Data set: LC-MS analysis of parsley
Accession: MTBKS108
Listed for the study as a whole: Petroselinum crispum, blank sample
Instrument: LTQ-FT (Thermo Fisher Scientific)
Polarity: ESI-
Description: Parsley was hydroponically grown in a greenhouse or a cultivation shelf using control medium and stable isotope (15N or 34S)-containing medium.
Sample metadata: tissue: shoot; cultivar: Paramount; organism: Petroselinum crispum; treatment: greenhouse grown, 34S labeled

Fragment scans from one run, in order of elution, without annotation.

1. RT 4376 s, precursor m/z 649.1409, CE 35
[605.1177 | 100%; 588.1021 | 2%]

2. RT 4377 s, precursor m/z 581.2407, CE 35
[537.2064 | 100%; 493.4394 | 26%; 331.0226 | 3%]

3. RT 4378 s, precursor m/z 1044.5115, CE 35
[308.3523 | 100%; 948.4935 | 83%; 957.8857 | 62%; 1000.2292 | 56%; 918.5220 | 43%; 715.2142 | 43%; 799.5311 | 19%; 915.5601 | 19%; 854.8629 | 17%; 882.7549 | 15%; 938.7506 | 15%]

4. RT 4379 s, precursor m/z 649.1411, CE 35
[605.1559 | 100%]

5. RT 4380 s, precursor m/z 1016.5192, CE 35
[308.1855 | 100%; 929.6611 | 30%; 999.2095 | 28%; 954.4183 | 23%; 796.3344 | 23%; 972.8171 | 18%; 566.1421 | 18%; 952.6572 | 12%; 980.3170 | 11%; 743.2805 | 7%]

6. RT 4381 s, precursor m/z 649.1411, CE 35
[607.2769 | 100%; 605.3823 | 37%; 623.2287 | 33%; 604.6587 | 32%; 636.0842 | 29%; 633.4679 | 28%; 329.2684 | 22%; 612.9763 | 21%; 545.1505 | 18%; 443.2961 | 17%; 615.3525 | 15%; 562.4738 | 13%; 597.0400 | 11%; 447.0046 | 11%; 614.6522 | 11%; 315.0671 | 11%; 632.3517 | 10%; 389.4547 | 9%; 466.9436 | 8%; 285.3489 | 8%; 609.4484 | 7%; 504.3387 | 7%]

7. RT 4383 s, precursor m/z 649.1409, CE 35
[606.2355 | 100%; 604.4101 | 28%; 605.3837 | 17%; 483.3536 | 4%; 449.1608 | 3%; 533.2894 | 3%; 627.6975 | 2%; 612.3528 | 2%]

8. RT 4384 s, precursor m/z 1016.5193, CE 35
[308.3363 | 100%; 998.3241 | 24%; 912.5720 | 24%; 670.1654 | 22%; 954.3689 | 17%; 290.2278 | 13%; 830.9496 | 10%; 894.8217 | 10%; 551.2744 | 10%; 894.1942 | 8%; 885.4233 | 8%; 978.2036 | 8%; 774.3884 | 6%; 970.4343 | 6%]

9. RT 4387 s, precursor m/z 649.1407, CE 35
[606.1988 | 100%; 604.2118 | 19%; 605.1418 | 10%; 612.3954 | 5%; 608.2956 | 5%; 505.8942 | 4%; 507.9224 | 4%; 611.3905 | 3%; 587.3143 | 3%; 315.3377 | 3%; 609.2728 | 3%; 473.1050 | 2%; 275.0486 | 2%; 569.5333 | 2%; 614.1754 | 2%; 607.3251 | 2%]

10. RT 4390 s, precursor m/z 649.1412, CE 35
[606.2606 | 100%; 604.3589 | 12%; 605.1148 | 6%; 618.6306 | 6%; 590.5000 | 6%; 631.7639 | 5%; 547.3386 | 4%; 473.4573 | 3%; 629.9609 | 3%; 477.2034 | 2%]

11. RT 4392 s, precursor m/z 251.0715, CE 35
[206.2037 | 100%; 207.1878 | 80%; 223.1641 | 78%; 222.0593 | 47%; 232.2472 | 23%; 208.1734 | 23%; 209.0623 | 17%; 148.9525 | 13%; 179.0683 | 7%; 129.8898 | 5%]

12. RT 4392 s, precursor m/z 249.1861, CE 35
[205.1488 | 100%; 231.2089 | 29%; 151.1458 | 5%; 229.2407 | 4%; 184.1871 | 3%]

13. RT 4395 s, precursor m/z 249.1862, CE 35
[205.1708 | 100%; 231.1919 | 29%; 151.0486 | 5%; 229.2232 | 4%; 177.1573 | 3%]

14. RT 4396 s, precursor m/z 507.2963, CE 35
[433.3132 | 100%; 415.2825 | 46%; 145.0293 | 5%]

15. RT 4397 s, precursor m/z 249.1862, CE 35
[205.1170 | 100%; 231.1296 | 28%; 229.1793 | 5%; 151.0611 | 5%; 83.0494 | 2%]

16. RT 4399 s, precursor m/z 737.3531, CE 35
[251.0671 | 100%; 679.2852 | 7%; 693.1163 | 6%; 718.7628 | 6%; 401.2572 | 5%; 539.4873 | 5%; 695.1450 | 5%; 719.3735 | 4%; 483.9492 | 4%; 652.8056 | 4%; 587.3446 | 3%; 693.8553 | 3%; 613.2540 | 3%; 677.0389 | 3%; 485.2355 | 2%; 549.7902 | 2%; 649.5746 | 2%; 673.2881 | 2%]

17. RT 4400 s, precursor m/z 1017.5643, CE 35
[899.3475 | 100%; 767.2695 | 58%; 999.4182 | 58%; 973.4968 | 55%; 971.5566 | 50%; 290.2209 | 34%; 847.5300 | 32%; 842.3654 | 30%; 854.9662 | 28%; 988.0527 | 27%; 386.8001 | 25%; 661.0079 | 21%; 669.9335 | 20%; 704.6252 | 18%]

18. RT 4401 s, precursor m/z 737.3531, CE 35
[251.1318 | 100%; 252.1555 | 36%; 720.3226 | 18%; 696.3304 | 14%; 717.8688 | 13%; 694.5727 | 13%; 663.8489 | 13%; 678.5424 | 12%; 381.2219 | 10%; 721.5759 | 10%; 702.4180 | 7%; 279.8466 | 7%; 502.5145 | 7%; 630.9610 | 6%; 454.2957 | 6%; 559.1418 | 6%; 611.4991 | 5%; 629.7022 | 5%; 335.3312 | 5%; 481.3990 | 5%; 706.8760 | 5%; 402.2476 | 5%]

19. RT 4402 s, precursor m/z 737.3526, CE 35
[251.1370 | 100%; 587.3198 | 7%; 693.2556 | 5%; 677.1039 | 4%; 454.5223 | 3%; 473.1312 | 3%; 277.1905 | 3%; 718.5779 | 3%; 279.3501 | 3%; 705.2896 | 2%; 701.3770 | 2%; 207.2162 | 2%; 487.1547 | 2%]

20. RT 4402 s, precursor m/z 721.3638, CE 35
[675.1160 | 100%; 397.1609 | 14%; 415.1761 | 2%]

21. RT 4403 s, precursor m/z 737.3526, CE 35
[251.0519 | 100%; 630.9438 | 23%; 700.3090 | 19%; 252.1403 | 18%; 694.6083 | 17%; 537.4936 | 15%; 685.1937 | 14%; 663.9276 | 14%; 501.5657 | 13%; 654.0889 | 13%; 650.4925 | 13%; 474.3267 | 11%; 651.9149 | 11%; 277.2281 | 10%; 454.4072 | 10%; 279.1458 | 10%; 487.0225 | 9%; 569.2134 | 9%; 692.0256 | 9%; 606.2509 | 7%; 248.9698 | 7%; 485.8888 | 7%]

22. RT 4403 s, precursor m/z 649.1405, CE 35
[605.2155 | 100%; 559.1767 | 6%; 398.0819 | 2%; 603.8272 | 2%; 396.9851 | 2%]

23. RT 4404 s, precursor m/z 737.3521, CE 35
[251.1191 | 100%; 719.5277 | 4%; 485.0773 | 3%; 587.0106 | 3%; 401.3937 | 3%; 677.4204 | 2%; 605.2217 | 2%; 692.2957 | 2%; 691.5392 | 2%]

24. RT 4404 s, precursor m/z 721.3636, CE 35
[675.2048 | 100%; 397.2017 | 18%; 674.5386 | 13%; 469.4834 | 5%; 415.2711 | 2%]

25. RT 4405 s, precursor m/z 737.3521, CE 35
[251.2420 | 100%; 252.2451 | 67%; 678.2404 | 28%; 719.5471 | 27%; 641.6578 | 21%; 664.1408 | 14%; 535.9163 | 12%; 575.8220 | 11%; 486.3708 | 10%; 702.4608 | 10%; 658.0562 | 9%; 686.8047 | 9%; 694.7921 | 9%; 337.2184 | 8%; 299.0504 | 8%; 676.5276 | 7%; 696.4340 | 7%; 693.2232 | 7%; 588.4260 | 6%; 662.2910 | 6%; 648.3329 | 5%; 401.3021 | 4%]

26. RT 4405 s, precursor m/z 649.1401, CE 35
[605.2530 | 100%; 559.2471 | 14%; 397.0116 | 3%; 602.8188 | 3%; 603.9307 | 2%]

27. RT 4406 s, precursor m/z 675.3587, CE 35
[397.2166 | 100%; 415.2172 | 31%; 305.2132 | 10%; 235.1948 | 7%; 277.3382 | 4%; 286.9915 | 4%; 253.0676 | 3%]

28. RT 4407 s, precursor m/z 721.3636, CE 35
[675.1042 | 100%; 397.1802 | 14%]

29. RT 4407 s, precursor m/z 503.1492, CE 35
[485.1909 | 100%; 441.4751 | 35%; 340.2841 | 29%; 299.0547 | 22%; 473.0049 | 22%; 469.6536 | 21%; 199.0523 | 20%; 323.0608 | 20%; 375.3404 | 16%; 468.1439 | 16%; 371.0555 | 14%; 374.1951 | 14%; 402.0527 | 14%; 467.1555 | 14%; 443.7144 | 13%; 457.2697 | 13%; 261.0997 | 11%; 481.2750 | 11%; 237.9720 | 11%; 221.0466 | 11%; 488.2608 | 10%; 460.1985 | 9%]

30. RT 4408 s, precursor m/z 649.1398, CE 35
[605.1899 | 100%; 559.1198 | 16%; 397.1400 | 5%; 558.1749 | 5%; 603.8505 | 4%; 398.0284 | 4%; 352.9801 | 3%; 251.9193 | 2%]

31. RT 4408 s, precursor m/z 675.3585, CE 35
[397.2053 | 100%; 415.2781 | 34%; 305.1376 | 7%; 235.1433 | 5%; 277.2724 | 4%; 287.0533 | 3%; 323.0455 | 2%]

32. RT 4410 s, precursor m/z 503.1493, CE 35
[251.1485 | 100%; 485.4165 | 86%; 441.3433 | 80%; 488.0277 | 37%; 257.3096 | 20%; 334.2373 | 18%; 160.9284 | 18%; 323.1733 | 18%; 459.5462 | 13%; 391.4383 | 13%; 364.2557 | 12%; 143.0424 | 12%; 457.3983 | 12%; 401.3413 | 10%; 411.0882 | 7%; 443.3862 | 7%; 445.1079 | 7%; 430.2265 | 7%; 301.1465 | 7%; 300.0418 | 7%; 299.1044 | 6%; 335.2590 | 6%]

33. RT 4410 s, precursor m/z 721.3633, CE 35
[676.1187 | 100%; 675.2390 | 33%; 397.1207 | 15%; 469.3837 | 12%; 470.4764 | 11%; 398.2253 | 5%; 415.2758 | 5%; 703.4783 | 5%; 391.2330 | 4%; 255.2995 | 4%; 638.2249 | 3%; 442.7311 | 3%; 677.1863 | 2%; 626.2805 | 2%; 691.3594 | 2%]

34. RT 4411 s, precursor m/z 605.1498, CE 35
[269.2389 | 100%; 563.2015 | 79%; 545.1249 | 32%; 473.1838 | 27%; 311.1530 | 5%; 443.2862 | 4%; 455.2220 | 4%; 561.2451 | 3%]

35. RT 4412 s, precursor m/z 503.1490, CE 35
[251.1101 | 100%; 323.1186 | 33%; 399.2825 | 19%; 459.2213 | 18%; 341.1061 | 18%; 299.2433 | 17%; 271.3412 | 14%; 485.4649 | 13%; 352.2132 | 10%; 441.5003 | 9%; 442.1844 | 9%; 277.1603 | 8%; 294.0004 | 8%; 345.3093 | 7%; 456.8185 | 7%; 179.0503 | 7%; 473.5477 | 6%; 487.6586 | 6%; 220.9666 | 5%; 185.1345 | 4%; 474.4425 | 4%; 408.3970 | 4%]

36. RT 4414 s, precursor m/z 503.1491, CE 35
[486.3648 | 100%; 252.1709 | 78%; 251.0700 | 65%; 442.4485 | 58%; 458.1481 | 38%; 386.2191 | 28%; 469.4810 | 26%; 177.1159 | 22%; 361.2265 | 21%; 325.1888 | 18%; 341.2234 | 16%; 272.1367 | 16%; 489.8711 | 15%; 430.1750 | 15%; 387.8699 | 15%; 249.1341 | 14%; 159.0435 | 13%; 459.7430 | 11%; 463.9419 | 11%; 430.9672 | 11%; 443.2004 | 11%; 460.3710 | 10%]

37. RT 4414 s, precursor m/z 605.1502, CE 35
[269.0158 | 100%; 563.1523 | 67%; 545.2020 | 35%; 473.1489 | 30%; 443.1209 | 6%; 311.0696 | 6%; 561.1033 | 5%; 455.2243 | 3%]

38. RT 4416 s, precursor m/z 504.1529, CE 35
[251.1513 | 100%; 252.0351 | 66%; 458.0807 | 61%; 460.1142 | 55%; 476.5835 | 40%; 486.4653 | 29%; 371.3683 | 28%; 398.1708 | 20%; 461.4164 | 18%; 346.2990 | 16%; 324.3460 | 14%; 358.4020 | 13%; 436.4658 | 13%; 347.2462 | 11%; 258.9365 | 9%; 301.1823 | 9%; 455.3232 | 9%; 441.2726 | 8%; 374.4546 | 8%; 442.4497 | 7%; 281.1328 | 6%; 474.2538 | 5%]

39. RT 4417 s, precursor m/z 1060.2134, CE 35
[809.1060 | 100%]

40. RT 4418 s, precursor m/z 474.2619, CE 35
[277.2679 | 100%]

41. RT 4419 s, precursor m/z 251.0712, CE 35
[251.0741 | 100%; 223.1488 | 9%; 222.2471 | 6%; 207.0793 | 5%; 208.1278 | 5%; 209.1432 | 1%; 206.1958 | 1%; 179.0387 | 1%; 195.0741 | 1%]

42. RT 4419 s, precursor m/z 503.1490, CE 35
[251.1685 | 100%; 252.2236 | 82%; 441.6647 | 18%; 468.3225 | 15%; 486.2560 | 14%; 460.0397 | 14%; 436.3979 | 10%; 403.1004 | 10%; 297.2064 | 8%; 298.7410 | 7%; 220.9986 | 7%; 437.3918 | 6%; 474.2792 | 5%; 340.3243 | 5%; 324.1264 | 4%; 489.4883 | 3%; 457.5336 | 3%; 487.2930 | 3%; 233.2264 | 3%; 442.4661 | 3%; 471.9164 | 3%; 469.3014 | 3%]

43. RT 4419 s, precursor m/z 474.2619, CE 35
[277.2732 | 100%]

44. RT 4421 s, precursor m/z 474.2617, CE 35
[277.1979 | 100%]

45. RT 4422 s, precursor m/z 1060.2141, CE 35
[809.1360 | 100%]

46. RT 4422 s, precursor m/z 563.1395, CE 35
[269.1001 | 100%; 431.2852 | 17%; 311.1449 | 4%; 443.1028 | 4%]

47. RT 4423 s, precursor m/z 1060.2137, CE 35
[809.1007 | 100%]

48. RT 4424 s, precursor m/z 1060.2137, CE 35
[810.1074 | 100%; 809.1554 | 53%]

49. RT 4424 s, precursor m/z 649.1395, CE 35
[606.2571 | 100%; 605.3940 | 18%; 560.0792 | 14%; 604.3564 | 8%; 398.0678 | 6%; 558.5262 | 6%; 632.5713 | 5%; 355.0934 | 3%; 623.2523 | 3%; 559.2386 | 3%; 608.3323 | 3%; 397.1266 | 2%; 569.8533 | 2%; 631.2310 | 2%]

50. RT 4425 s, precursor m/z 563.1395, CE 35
[269.1388 | 100%; 431.2156 | 19%; 443.1826 | 4%; 311.1426 | 4%; 502.2867 | 2%]

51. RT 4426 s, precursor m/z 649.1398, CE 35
[606.2321 | 100%; 605.5300 | 27%; 560.2589 | 9%; 414.3716 | 7%; 559.3859 | 7%; 604.0809 | 5%; 631.8874 | 5%; 398.1889 | 4%; 397.4666 | 3%; 255.1803 | 3%; 519.4205 | 3%; 591.7656 | 3%; 195.1781 | 3%; 550.2394 | 3%; 558.1293 | 3%; 568.9601 | 2%; 497.9877 | 2%]

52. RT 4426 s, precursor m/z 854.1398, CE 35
[809.1677 | 100%; 603.0480 | 79%; 558.1481 | 51%; 559.0710 | 38%; 810.0821 | 3%]

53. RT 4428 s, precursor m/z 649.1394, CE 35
[605.1692 | 100%; 559.2486 | 17%; 558.2563 | 3%; 414.3985 | 3%; 588.3918 | 2%; 603.5216 | 2%; 397.1757 | 2%]

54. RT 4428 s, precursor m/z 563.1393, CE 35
[269.1229 | 100%; 431.1926 | 21%; 311.1288 | 3%; 443.2575 | 2%; 502.4075 | 2%]

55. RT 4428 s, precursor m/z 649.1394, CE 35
[606.2467 | 100%; 560.0911 | 18%; 604.4653 | 8%; 589.6055 | 6%; 405.1432 | 5%; 605.1475 | 4%; 279.1668 | 4%; 414.0625 | 4%; 549.8738 | 4%; 452.0460 | 3%; 623.0396 | 3%; 398.9457 | 3%; 558.1543 | 3%; 503.2907 | 2%]

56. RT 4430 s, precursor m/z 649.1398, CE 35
[605.1368 | 100%; 559.2405 | 17%; 604.0586 | 6%; 397.0856 | 3%; 398.0938 | 2%]

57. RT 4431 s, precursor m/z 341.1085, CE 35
[178.9350 | 100%; 323.2562 | 53%; 160.8584 | 23%; 325.3629 | 22%; 113.0360 | 19%; 297.1464 | 15%; 142.9296 | 12%; 100.9710 | 11%; 118.9755 | 10%; 295.0443 | 8%; 131.0740 | 7%; 322.2116 | 6%; 251.2429 | 5%; 279.0525 | 5%; 255.1493 | 5%; 296.1041 | 5%; 298.2941 | 5%; 241.2022 | 3%; 235.1457 | 3%; 184.8709 | 3%; 281.1894 | 3%; 125.0514 | 3%]

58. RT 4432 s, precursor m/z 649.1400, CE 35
[605.1350 | 100%; 559.0662 | 5%; 414.4213 | 3%; 353.2191 | 2%]

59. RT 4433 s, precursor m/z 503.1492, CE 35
[251.1430 | 100%; 457.2257 | 60%; 484.7906 | 50%; 459.3654 | 50%; 323.1384 | 36%; 221.0761 | 35%; 456.2332 | 31%; 277.1718 | 17%; 341.2766 | 15%; 259.0098 | 15%; 441.4812 | 14%; 485.4380 | 13%; 445.0526 | 12%; 387.7960 | 10%; 418.9600 | 8%; 430.2386 | 8%; 475.2150 | 8%; 410.6957 | 8%; 299.1096 | 7%; 312.6942 | 7%; 402.0586 | 7%; 407.1609 | 6%]

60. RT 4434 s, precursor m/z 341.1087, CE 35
[178.9732 | 100%; 323.3049 | 69%; 297.3428 | 23%; 160.9883 | 23%; 143.0476 | 21%; 112.9972 | 18%; 119.0372 | 17%; 322.2807 | 17%; 325.3804 | 16%; 295.2433 | 7%; 283.2045 | 7%; 251.2663 | 6%; 257.1656 | 6%; 182.9661 | 6%; 281.0608 | 5%; 296.7071 | 5%; 279.2676 | 4%; 324.2206 | 4%; 131.0226 | 3%; 269.2896 | 3%; 183.8857 | 3%; 284.0424 | 3%]

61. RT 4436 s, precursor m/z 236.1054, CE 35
[192.0549 | 100%; 218.1722 | 98%]

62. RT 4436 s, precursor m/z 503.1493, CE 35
[323.0832 | 100%; 459.2064 | 96%; 341.1733 | 64%; 250.9906 | 61%; 488.1616 | 50%; 411.3264 | 39%; 375.2013 | 39%; 485.4303 | 32%; 299.2711 | 31%; 393.6759 | 28%; 446.3020 | 27%; 419.8811 | 23%; 178.7909 | 21%; 405.1445 | 19%; 221.1280 | 18%; 399.7481 | 16%; 407.4445 | 16%; 484.3549 | 14%; 199.0061 | 13%; 475.1792 | 12%; 444.1186 | 12%; 433.8376 | 9%]

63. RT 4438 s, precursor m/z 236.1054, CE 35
[192.0761 | 100%; 218.1073 | 85%; 207.0748 | 4%; 217.0623 | 4%]
